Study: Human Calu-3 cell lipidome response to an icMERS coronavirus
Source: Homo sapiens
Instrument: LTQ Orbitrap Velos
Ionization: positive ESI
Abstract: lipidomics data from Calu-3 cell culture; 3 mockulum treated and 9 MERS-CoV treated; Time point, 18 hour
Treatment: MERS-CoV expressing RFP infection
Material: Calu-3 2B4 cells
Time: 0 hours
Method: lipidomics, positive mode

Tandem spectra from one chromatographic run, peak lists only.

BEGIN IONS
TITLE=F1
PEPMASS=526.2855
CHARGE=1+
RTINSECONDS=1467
104.1066 4
167.9795 23
184.0728 6
185.0765 2
341.3036 3
465.2342 100
483.2448 5
526.2864 72
END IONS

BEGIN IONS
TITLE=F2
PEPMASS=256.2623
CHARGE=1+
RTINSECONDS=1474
60.0439 23
112.1182 7
122.0662 6
158.1470 9
166.0580 8
168.0927 9
182.0428 18
196.1814 52
197.2110 14
198.2086 12
199.1076 11
200.0467 10
214.1864 8
220.0600 15
221.2701 6
237.2028 9
238.2480 100
239.1518 67
END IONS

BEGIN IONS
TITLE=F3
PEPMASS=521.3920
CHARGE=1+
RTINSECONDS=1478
265.0272 7
283.2875 22
291.1388 6
433.4776 8
435.9894 6
445.4858 7
447.4732 7
459.4037 7
461.3149 52
462.2456 14
463.2953 26
475.5143 6
478.3622 6
479.5044 6
485.4185 13
486.4223 5
503.4156 100
504.3589 39
END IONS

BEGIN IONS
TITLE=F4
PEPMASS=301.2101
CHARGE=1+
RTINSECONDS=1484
132.9957 10
135.0329 12
161.1197 11
163.1793 17
175.1018 17
189.1794 14
203.1693 21
213.2203 18
217.0950 45
227.1985 10
231.1234 15
240.2451 28
241.2421 24
245.2634 15
259.1572 15
270.2478 36
283.2686 100
284.3182 18
END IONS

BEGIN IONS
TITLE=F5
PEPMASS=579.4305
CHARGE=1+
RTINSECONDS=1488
301.1848 100
302.1719 9
517.4230 2
519.5206 5
520.5986 2
521.4340 3
561.4029 13
562.5089 6
END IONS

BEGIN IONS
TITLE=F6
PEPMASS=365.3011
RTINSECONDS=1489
96.9614 19
109.0516 5
123.0471 7
137.0635 6
151.1770 6
165.2158 7
205.2267 5
251.2591 4
263.2576 5
305.2583 14
307.2639 16
309.3237 8
319.3546 5
321.3957 5
323.2754 7
329.3051 8
347.2979 100
348.2473 18
END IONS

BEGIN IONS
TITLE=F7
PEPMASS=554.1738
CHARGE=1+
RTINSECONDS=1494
327.2996 5
369.3944 9
371.1259 23
449.4322 8
469.4374 5
478.5490 6
492.3621 14
493.4988 12
494.4702 9
497.0930 5
510.2900 5
518.6517 7
519.4034 8
523.9144 5
535.5484 22
536.4584 69
537.5657 100
545.9373 6
END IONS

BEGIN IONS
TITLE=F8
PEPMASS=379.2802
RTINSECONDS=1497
109.0387 4
203.1071 4
221.1851 5
237.1325 5
239.2160 5
241.2339 4
245.2292 5
251.2826 4
263.2636 5
319.2798 22
321.1361 6
323.2604 13
333.2349 9
337.1679 4
343.3495 7
361.3626 100
362.2029 10
379.2816 88
END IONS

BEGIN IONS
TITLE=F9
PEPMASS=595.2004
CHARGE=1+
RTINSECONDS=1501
257.2704 8
339.1068 16
377.1199 10
389.3115 9
401.4073 15
449.3055 8
457.3754 13
465.4865 11
511.1157 13
533.2235 12
535.4870 44
536.4756 10
537.3184 44
559.5211 13
560.6475 10
576.6174 19
577.5364 100
578.4856 22
END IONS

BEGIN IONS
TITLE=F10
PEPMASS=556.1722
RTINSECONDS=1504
311.2761 6
371.2524 3
373.0572 6
426.3033 3
437.4271 4
471.1176 6
495.4115 7
496.4677 9
497.5952 4
498.3630 8
513.4005 7
520.3639 3
521.3289 3
537.4149 12
538.4280 100
539.4056 49
546.8202 6
547.4814 4
END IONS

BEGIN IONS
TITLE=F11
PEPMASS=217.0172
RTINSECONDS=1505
95.0874 5
111.0140 7
115.0908 6
129.1522 3
130.0397 3
133.0598 3
135.0566 2
155.0298 43
157.0196 100
159.0009 3
171.0795 4
173.0778 45
175.0683 23
176.0035 9
182.1183 2
187.1459 4
198.2318 9
199.1949 36
END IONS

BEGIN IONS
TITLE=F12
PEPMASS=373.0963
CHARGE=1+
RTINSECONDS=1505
116.9684 7
195.0355 8
196.0399 9
197.0420 8
229.1577 8
266.9992 16
267.9997 10
268.2983 6
268.9956 63
283.0454 11
283.2628 28
285.0091 21
286.0090 16
287.0064 81
311.3134 13
315.0034 7
354.3697 7
357.0669 100
END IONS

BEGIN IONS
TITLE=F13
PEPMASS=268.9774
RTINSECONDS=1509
109.1039 3
123.0635 4
137.0506 3
149.1219 3
155.1107 4
171.1071 3
187.0451 12
195.0370 5
199.2124 4
209.1565 10
210.0519 3
213.1247 3
223.1997 6
227.1519 4
233.1465 32
250.3151 9
251.1877 100
252.2001 8
END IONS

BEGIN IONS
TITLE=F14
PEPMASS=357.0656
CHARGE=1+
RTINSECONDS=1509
149.0593 1
266.9985 14
267.9662 2
267.9986 18
268.9958 36
270.9759 1
282.3125 1
285.0093 15
286.0097 22
287.0066 50
296.1968 2
314.2083 1
316.8572 3
326.8549 2
338.3767 7
339.3813 2
341.0369 3
357.0672 100
END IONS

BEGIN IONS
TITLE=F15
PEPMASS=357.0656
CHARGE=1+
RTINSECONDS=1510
135.1219 3
149.1543 3
213.1677 3
247.2578 23
265.2534 100
267.0317 9
268.0598 8
269.0782 50
273.2863 4
283.2282 55
287.0227 11
296.3111 6
297.3104 5
311.3672 3
321.3443 3
339.2973 93
340.2045 3
341.1671 3
END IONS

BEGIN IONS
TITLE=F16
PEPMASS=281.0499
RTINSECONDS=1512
97.1147 6
109.0773 5
111.1433 6
123.1541 8
125.0763 4
151.1004 5
179.1151 5
183.1723 5
193.2289 4
210.1992 5
221.2318 5
223.1854 11
235.1469 10
239.2025 5
245.3062 21
246.3126 9
263.2210 100
264.2616 27
END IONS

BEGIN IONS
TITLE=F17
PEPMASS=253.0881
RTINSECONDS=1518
111.1166 5
123.1115 5
137.0979 6
138.0424 12
139.1129 4
151.0078 7
165.1348 4
178.1795 6
179.1947 4
193.0153 38
195.0031 44
196.1908 21
207.2353 10
211.1129 47
217.1919 9
225.2075 4
235.1408 100
236.1985 11
END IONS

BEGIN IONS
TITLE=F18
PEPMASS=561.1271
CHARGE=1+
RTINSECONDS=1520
379.3949 13
421.4551 9
448.3374 13
449.4622 8
473.5613 17
476.1440 10
479.2967 12
485.3195 12
487.3577 16
499.2330 10
501.4103 42
502.4958 10
503.3468 29
517.3067 12
526.6417 9
542.4985 30
543.4984 100
544.5444 13
END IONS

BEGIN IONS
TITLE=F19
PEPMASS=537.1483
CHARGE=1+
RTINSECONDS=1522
281.1001 16
282.0854 11
299.2987 11
327.2105 14
343.2881 15
419.3626 10
420.1452 13
449.4387 10
452.1851 10
454.9252 17
463.3082 20
477.4188 46
479.4754 15
501.4486 14
504.1557 39
518.3828 22
519.5386 100
520.2191 91
END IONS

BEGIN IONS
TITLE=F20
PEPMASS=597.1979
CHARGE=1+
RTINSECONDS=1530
379.3645 3
477.3439 2
512.1284 5
515.3430 2
536.4949 3
537.2927 2
539.3143 4
561.5786 2
562.2625 3
578.7892 7
579.5312 28
580.4848 100
END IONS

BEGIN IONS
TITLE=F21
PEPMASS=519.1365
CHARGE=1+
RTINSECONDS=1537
281.0035 44
299.0671 6
325.2559 11
349.3546 6
389.4032 6
415.0955 15
433.8248 7
434.7620 8
445.3862 7
456.2213 6
459.4295 46
461.5321 10
463.3343 9
473.4557 9
500.4892 22
501.4603 100
502.3850 17
503.1899 64
END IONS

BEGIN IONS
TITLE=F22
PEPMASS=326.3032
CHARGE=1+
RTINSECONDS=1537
95.0851 53
97.1007 34
109.1008 63
111.1167 17
121.1013 8
123.1165 36
125.1320 5
137.1325 11
151.1470 6
155.9639 5
164.9197 18
224.9785 14
249.2573 17
266.0048 18
266.9887 39
267.2679 100
298.3100 73
308.2934 26
END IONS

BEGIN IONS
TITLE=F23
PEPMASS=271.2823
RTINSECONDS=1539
99.9800 1
128.9534 3
156.8665 1
159.1489 2
217.9435 1
231.9212 4
241.9183 2
271.2820 100
END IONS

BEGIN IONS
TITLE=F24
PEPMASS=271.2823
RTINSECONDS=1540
93.0684 4
128.8711 5
138.0197 4
159.1172 100
181.1193 4
183.0311 4
187.2124 6
193.1405 7
197.1134 15
201.1376 4
211.2062 26
213.1477 5
215.2081 9
229.1212 19
235.2986 8
237.2095 5
253.2053 46
254.2858 7
END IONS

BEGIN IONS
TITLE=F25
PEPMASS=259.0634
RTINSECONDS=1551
99.0838 22
135.1669 42
137.0805 30
149.1357 35
151.1145 27
157.0656 29
177.1687 22
183.0948 16
199.1169 20
201.1517 24
203.1365 60
216.9948 100
218.0538 22
223.1445 34
230.2522 38
231.1408 29
242.1940 90
250.2104 18
END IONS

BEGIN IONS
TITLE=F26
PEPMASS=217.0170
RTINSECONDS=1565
114.0986 6
115.0505 6
127.9542 3
132.9905 4
147.0976 2
154.9972 60
157.0258 100
157.9721 10
159.0688 3
168.1143 3
173.0773 37
175.0938 6
175.9653 17
188.0893 2
199.0641 55
200.2192 2
END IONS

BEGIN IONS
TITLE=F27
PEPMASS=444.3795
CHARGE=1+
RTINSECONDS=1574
176.9422 32
286.1733 8
311.3037 100
347.4122 6
359.0983 11
360.0854 7
365.3578 7
370.3587 6
372.3714 6
384.3934 15
386.2910 10
401.1502 6
403.3614 6
426.4257 57
427.3406 34
428.2153 51
429.1412 7
435.8847 6
END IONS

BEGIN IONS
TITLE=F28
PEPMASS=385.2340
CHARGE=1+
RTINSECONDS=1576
136.9891 2
245.0797 2
247.2816 2
255.1578 6
273.1553 4
287.1294 21
301.0861 4
311.2271 4
313.1410 2
324.2962 100
325.1879 14
327.2387 8
338.2950 6
339.3451 2
343.3119 4
366.3426 6
367.2833 64
368.2953 6
END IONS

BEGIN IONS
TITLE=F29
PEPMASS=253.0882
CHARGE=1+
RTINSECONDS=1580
59.0118 40
95.0799 6
109.0194 5
123.1096 4
137.1726 4
138.1617 7
151.0549 8
169.0704 5
178.1347 5
189.2213 5
193.0327 34
195.0223 89
196.1421 22
197.1435 6
207.2338 10
211.0230 47
217.2266 9
235.1418 100
END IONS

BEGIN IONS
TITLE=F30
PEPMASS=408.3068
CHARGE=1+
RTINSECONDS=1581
220.1824 16
221.1323 90
222.1268 27
248.1982 14
249.2136 39
250.1584 100
266.1433 84
294.1581 8
327.2430 39
334.2864 10
348.3507 9
349.2474 14
350.3051 7
362.3341 70
363.3777 15
390.3687 55
391.3564 28
406.3829 21
END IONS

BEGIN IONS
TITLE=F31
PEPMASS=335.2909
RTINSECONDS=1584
95.0894 6
97.1267 7
109.0440 8
123.1443 12
167.1317 11
191.1542 9
195.1874 7
207.1408 6
223.1716 6
247.3134 12
249.9969 8
251.2931 12
275.1493 15
277.3301 37
291.2243 13
299.2713 10
303.3637 6
317.3191 100
END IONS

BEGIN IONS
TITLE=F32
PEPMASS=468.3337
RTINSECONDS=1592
294.3150 57
295.3184 50
296.3215 100
312.3255 25
313.3293 24
314.3320 56
393.2947 8
394.2972 20
448.3193 3
449.3216 8
450.3238 67
468.3342 80
END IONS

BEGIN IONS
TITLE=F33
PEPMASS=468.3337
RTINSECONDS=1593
296.3277 2
312.3599 7
313.3351 16
314.3655 15
425.3306 7
448.4139 4
449.3975 52
450.3761 100
451.4031 3
END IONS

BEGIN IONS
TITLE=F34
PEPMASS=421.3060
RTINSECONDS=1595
181.2307 4
193.1296 8
249.2451 4
291.1892 4
293.3418 6
299.3181 6
333.3333 5
338.9397 5
347.2659 4
361.2289 22
363.3131 5
365.2942 5
375.4333 7
376.4303 13
379.3255 7
385.4508 17
403.4425 100
404.2380 17
END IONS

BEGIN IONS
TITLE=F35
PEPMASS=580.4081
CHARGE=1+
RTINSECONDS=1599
478.4681 2
496.4588 100
497.4431 15
524.4222 10
562.4055 10
563.4003 3
END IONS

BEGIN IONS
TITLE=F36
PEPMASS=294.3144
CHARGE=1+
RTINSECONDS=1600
84.1112 8
97.1306 11
124.1029 16
168.1541 13
206.2542 9
221.1167 9
234.2158 28
235.1588 15
238.2538 8
240.2214 7
248.2241 16
250.2408 8
252.2724 7
253.1773 7
266.2416 21
276.1760 100
277.1933 65
278.2038 12
END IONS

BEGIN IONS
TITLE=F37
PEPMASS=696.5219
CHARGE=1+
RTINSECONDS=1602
171.0631 48
227.1381 100
228.0606 3
271.1298 3
303.2364 3
359.3748 3
377.3271 3
511.5786 2
599.4897 3
611.3139 3
638.4125 5
639.4084 2
640.4313 2
678.6004 10
679.5369 14
END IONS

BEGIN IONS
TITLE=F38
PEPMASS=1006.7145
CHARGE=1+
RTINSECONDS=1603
273.1020 33
277.1851 98
291.1835 71
295.1275 100
351.2868 58
365.2390 26
515.4029 46
529.4307 25
531.4158 26
533.4817 24
535.4166 29
623.4739 26
627.5091 43
641.5740 64
645.5875 39
659.5305 47
988.7280 24
989.7538 30
END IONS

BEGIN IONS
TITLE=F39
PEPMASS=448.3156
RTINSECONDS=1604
294.3087 100
295.2839 4
430.4913 3
431.4373 3
432.1648 4
END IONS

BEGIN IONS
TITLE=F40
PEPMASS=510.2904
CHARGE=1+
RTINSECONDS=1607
104.1066 44
167.9794 42
184.0730 9
449.2391 100
467.2494 5
510.2916 75
END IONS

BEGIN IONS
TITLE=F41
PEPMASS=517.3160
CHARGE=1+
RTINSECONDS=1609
116.9799 7
321.1157 22
323.1307 43
325.1693 9
328.3659 7
363.3074 9
377.2629 7
390.9931 7
439.3227 10
457.3630 18
459.4670 19
461.3050 9
471.3476 9
474.0587 8
480.8976 10
499.3397 100
500.3582 24
508.4571 10
END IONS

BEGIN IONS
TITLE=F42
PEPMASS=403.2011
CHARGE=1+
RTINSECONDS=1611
283.2248 7
291.1750 6
329.1398 3
347.1516 100
348.2361 3
384.4000 6
385.3031 11
END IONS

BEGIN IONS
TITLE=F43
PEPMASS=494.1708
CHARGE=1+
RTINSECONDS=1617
321.3077 4
329.1628 2
338.3860 6
340.3974 7
396.2296 3
406.4324 3
409.0657 4
417.4829 2
431.5010 3
433.3966 4
434.4139 8
436.7222 3
438.3777 2
458.5060 2
459.2545 3
475.4620 68
476.4540 100
477.3640 10
END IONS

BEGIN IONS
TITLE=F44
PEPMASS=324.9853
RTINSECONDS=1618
309.9624 1
324.9863 100
END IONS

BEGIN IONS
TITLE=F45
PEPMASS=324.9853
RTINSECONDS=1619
81.1007 6
109.0839 8
111.0971 6
123.0662 14
137.0135 16
139.0442 7
163.1125 7
181.1926 8
193.0737 6
205.0598 7
249.3038 12
265.1980 9
267.1686 11
279.3495 9
289.2705 32
306.2841 19
307.2969 100
308.3262 11
END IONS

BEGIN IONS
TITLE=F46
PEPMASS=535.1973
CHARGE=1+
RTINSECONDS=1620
394.4594 10
407.4564 8
431.3262 7
447.4365 6
450.9800 7
452.5172 7
453.3539 7
458.4615 7
473.7936 13
475.2891 54
476.4837 21
477.5610 26
488.5626 6
491.2516 9
499.4182 10
516.8774 41
517.5248 100
518.4733 18
END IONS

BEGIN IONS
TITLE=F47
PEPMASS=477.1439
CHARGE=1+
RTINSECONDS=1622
334.1680 5
377.3887 9
391.7953 9
392.9283 10
395.2574 12
401.4036 6
415.3754 5
417.3583 20
418.4646 8
419.4389 14
421.3840 7
431.4772 10
435.4830 4
441.5336 14
442.4130 7
458.5141 20
459.4694 100
460.3391 36
END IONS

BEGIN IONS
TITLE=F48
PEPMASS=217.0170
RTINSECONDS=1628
95.0300 3
107.1397 3
114.0559 8
128.9804 5
132.9716 4
135.0305 4
147.0263 4
155.0464 40
156.9599 100
157.9946 10
161.0479 5
173.0667 46
174.1737 4
175.1499 17
175.9272 20
189.0372 7
198.9966 67
199.9315 4
END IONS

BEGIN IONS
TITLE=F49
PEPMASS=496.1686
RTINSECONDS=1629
184.1306 9
283.2593 5
408.4035 6
410.4902 7
411.1580 12
422.4506 5
433.0027 5
433.6900 4
436.4652 9
438.4691 7
439.2658 10
440.3280 9
450.7010 4
451.7049 6
477.4839 21
478.4414 100
479.5172 62
487.6789 7
END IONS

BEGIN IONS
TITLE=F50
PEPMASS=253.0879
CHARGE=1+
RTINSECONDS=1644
58.9939 26
109.1299 4
123.1354 4
137.0827 6
151.0528 9
168.9622 9
177.0542 4
179.1625 4
183.0669 4
192.9649 28
194.9830 48
196.0565 13
197.0220 6
207.2112 9
210.9699 60
217.1950 12
235.1124 100
236.2253 13
END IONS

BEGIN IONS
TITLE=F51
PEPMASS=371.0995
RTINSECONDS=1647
129.0808 3
161.0740 3
195.0227 12
203.1657 3
241.2045 3
259.1411 5
269.1744 3
287.2389 3
289.0214 2
295.1412 5
311.2451 10
313.2445 3
315.3176 3
329.0793 43
330.0725 2
353.3427 24
354.4089 17
355.1153 100
END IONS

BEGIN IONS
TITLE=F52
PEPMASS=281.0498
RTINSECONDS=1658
95.0851 1
109.1009 1
123.1166 1
245.2262 1
263.2358 1
265.0192 1
281.0508 100
END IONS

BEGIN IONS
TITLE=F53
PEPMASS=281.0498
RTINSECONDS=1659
95.0983 7
109.0975 7
111.0959 6
123.0763 7
125.0983 5
137.1451 5
151.1401 7
169.1384 4
179.1586 6
209.0674 4
211.2216 5
221.1330 15
224.2707 4
225.1794 4
235.1945 11
262.3133 5
263.2704 100
264.2587 38
END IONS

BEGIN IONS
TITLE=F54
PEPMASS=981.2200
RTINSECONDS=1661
429.3120 25
536.2131 26
559.7377 25
607.8671 27
697.5371 30
709.6435 40
865.5331 54
896.4037 100
919.5804 32
921.4541 35
937.5676 58
938.9199 33
955.6301 29
957.4804 25
959.1935 41
961.0240 53
962.8420 39
963.6639 44
END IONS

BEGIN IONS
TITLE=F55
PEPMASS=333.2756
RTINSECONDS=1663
97.1366 11
123.0650 17
137.0354 10
151.1544 14
177.0881 10
179.1663 8
189.0524 11
217.2707 9
221.0698 9
237.2543 13
247.9960 10
249.3157 11
259.0108 10
261.2603 8
273.3111 15
275.1090 19
277.3004 15
315.3120 100
END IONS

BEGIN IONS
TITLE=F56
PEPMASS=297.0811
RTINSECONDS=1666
83.1040 3
137.0739 4
185.2026 3
193.2410 7
209.1889 3
219.2122 6
223.1253 3
233.2954 3
237.0684 6
239.2578 6
251.2710 9
255.1851 7
261.2759 9
262.2919 4
265.3258 8
279.2831 73
280.2466 14
281.0539 100
END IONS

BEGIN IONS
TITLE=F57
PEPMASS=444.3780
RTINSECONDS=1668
296.3187 6
300.3048 67
301.2718 5
311.3789 12
323.7679 4
341.1417 15
359.1405 7
370.7847 3
384.4065 6
387.3419 4
388.3640 15
398.4536 4
400.0912 4
408.4979 5
409.3770 4
426.4859 100
427.3885 19
429.1676 17
END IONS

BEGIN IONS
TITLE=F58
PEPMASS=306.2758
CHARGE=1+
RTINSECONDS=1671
135.1410 8
138.1189 9
151.1799 8
152.0624 8
161.0513 8
163.2029 11
176.1557 10
186.0986 9
192.2079 10
222.2281 10
249.0506 9
250.2816 13
263.0799 10
264.2066 8
265.0993 9
287.2618 12
288.3221 100
289.3253 28
END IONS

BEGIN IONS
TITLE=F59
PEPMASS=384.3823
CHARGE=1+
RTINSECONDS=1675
102.9286 9
175.1293 10
268.2502 4
296.1135 3
302.1859 4
310.3144 4
324.3865 7
326.2326 3
329.2324 3
337.2636 6
338.4081 3
340.2851 13
342.3197 5
349.3407 4
356.4241 3
366.3278 61
367.3130 32
384.3874 100
END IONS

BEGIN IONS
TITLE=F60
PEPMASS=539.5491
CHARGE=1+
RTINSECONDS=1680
118.8827 6
128.9533 30
170.9909 7
213.9015 6
249.2659 8
270.2428 11
270.2791 100
307.0882 7
326.7789 7
344.1162 59
345.1202 18
479.8633 10
510.2528 8
END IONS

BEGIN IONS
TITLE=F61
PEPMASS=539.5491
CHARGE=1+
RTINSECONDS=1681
216.9518 2
269.1549 2
270.2267 100
344.0992 7
345.0811 3
457.1655 2
463.3989 2
479.4463 8
481.3898 4
521.4311 12
522.3221 12
523.1349 3
END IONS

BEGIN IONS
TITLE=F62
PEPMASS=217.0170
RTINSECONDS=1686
123.1087 3
131.9513 2
155.0576 27
156.0237 2
157.0775 100
158.0716 13
159.1132 4
161.1782 5
173.0165 56
175.0404 8
176.0043 12
181.1627 2
189.1656 15
198.2299 4
199.0986 69
200.0195 4
END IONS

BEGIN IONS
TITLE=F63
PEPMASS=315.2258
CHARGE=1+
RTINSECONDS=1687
117.1249 15
187.0609 16
193.1138 8
203.2216 8
213.2167 10
231.1130 7
241.1454 12
255.0684 18
256.1021 7
259.1232 6
269.1851 13
271.1322 7
273.2317 8
279.3126 8
287.2880 6
296.3369 93
297.2371 100
298.0713 22
END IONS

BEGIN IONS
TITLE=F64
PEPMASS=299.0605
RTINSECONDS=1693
111.1069 10
169.0991 12
199.0719 28
210.9717 16
225.2812 11
239.1506 49
241.2378 8
243.2092 9
248.2997 8
253.1665 21
255.1522 12
257.1338 24
258.0967 8
263.2862 8
280.3124 24
281.1950 100
282.1872 36
283.0882 40
END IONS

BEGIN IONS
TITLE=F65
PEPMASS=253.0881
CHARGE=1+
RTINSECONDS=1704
58.9783 32
97.0681 4
123.0451 8
137.1826 5
138.0885 6
151.1004 10
165.0719 6
169.0079 7
177.1580 8
179.1021 6
193.0358 27
194.9608 76
196.1059 21
207.2177 10
211.0918 46
217.2235 10
235.1061 100
236.1854 14
END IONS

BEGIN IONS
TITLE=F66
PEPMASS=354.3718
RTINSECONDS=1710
97.0421 2
103.0271 40
111.0849 2
175.0669 28
194.0394 3
266.9180 5
281.3189 3
294.3411 11
295.2657 3
309.3129 9
312.3252 3
318.3889 2
319.2844 14
323.3453 4
324.2946 2
336.3163 78
337.2724 27
354.3687 100
END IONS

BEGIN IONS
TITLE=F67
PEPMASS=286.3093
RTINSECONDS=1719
104.9072 7
143.1595 2
177.0263 2
226.2349 4
227.0123 2
228.0051 4
244.1000 4
251.1971 3
258.2093 4
268.2514 100
269.2403 19
END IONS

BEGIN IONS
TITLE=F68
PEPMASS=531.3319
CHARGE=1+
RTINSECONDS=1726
271.1269 5
309.2740 3
361.3033 6
363.2434 3
391.1851 4
410.3467 5
439.4916 3
441.4261 5
446.2047 7
471.5016 6
473.3096 9
475.2889 100
485.4597 3
495.5062 5
512.5172 10
513.4587 35
514.4565 5
523.0831 5
END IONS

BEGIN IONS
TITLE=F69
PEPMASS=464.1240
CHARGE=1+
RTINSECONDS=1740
133.0667 7
177.0851 7
237.2251 6
239.1678 10
265.2424 6
279.2360 8
293.2937 5
401.4341 8
403.3555 7
404.3112 14
405.4796 9
407.4796 6
408.3939 5
428.5227 17
429.3469 11
445.4577 82
446.5394 100
447.3254 42
END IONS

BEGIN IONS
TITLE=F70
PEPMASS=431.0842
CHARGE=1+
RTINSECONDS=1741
311.3560 6
320.9153 4
341.0007 17
342.0292 15
343.0004 100
360.9934 11
413.3149 4
415.0575 3
END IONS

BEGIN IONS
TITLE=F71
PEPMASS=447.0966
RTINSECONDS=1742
85.0624 8
98.9817 8
141.0081 26
223.0945 8
289.0536 29
307.1524 24
343.1153 4
361.9550 5
365.1759 7
387.2377 9
389.2928 12
391.2941 6
401.3886 8
403.2633 5
429.0997 100
430.1318 20
431.0714 46
431.6764 4
END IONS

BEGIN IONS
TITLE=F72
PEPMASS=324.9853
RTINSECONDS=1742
95.0850 1
97.1007 1
109.1008 1
111.1166 1
123.1163 1
128.9532 1
135.1161 1
264.9859 1
265.9874 1
282.3144 1
289.2879 1
296.2926 1
307.2987 1
309.9628 1
324.9861 100
END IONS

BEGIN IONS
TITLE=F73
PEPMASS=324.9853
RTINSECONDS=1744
97.1299 9
109.0984 6
111.0530 7
137.1536 7
163.1579 5
179.2237 6
225.2791 7
251.1380 8
264.3064 5
265.2198 16
267.1736 8
268.1528 5
269.1600 9
283.2137 6
289.2835 30
306.2746 31
307.2733 100
308.2721 8
END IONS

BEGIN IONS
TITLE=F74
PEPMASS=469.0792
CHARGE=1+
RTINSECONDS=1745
127.9969 1
128.9534 2
143.0289 1
164.9220 1
217.0327 1
329.1713 2
354.6755 1
409.3250 1
469.0803 100
END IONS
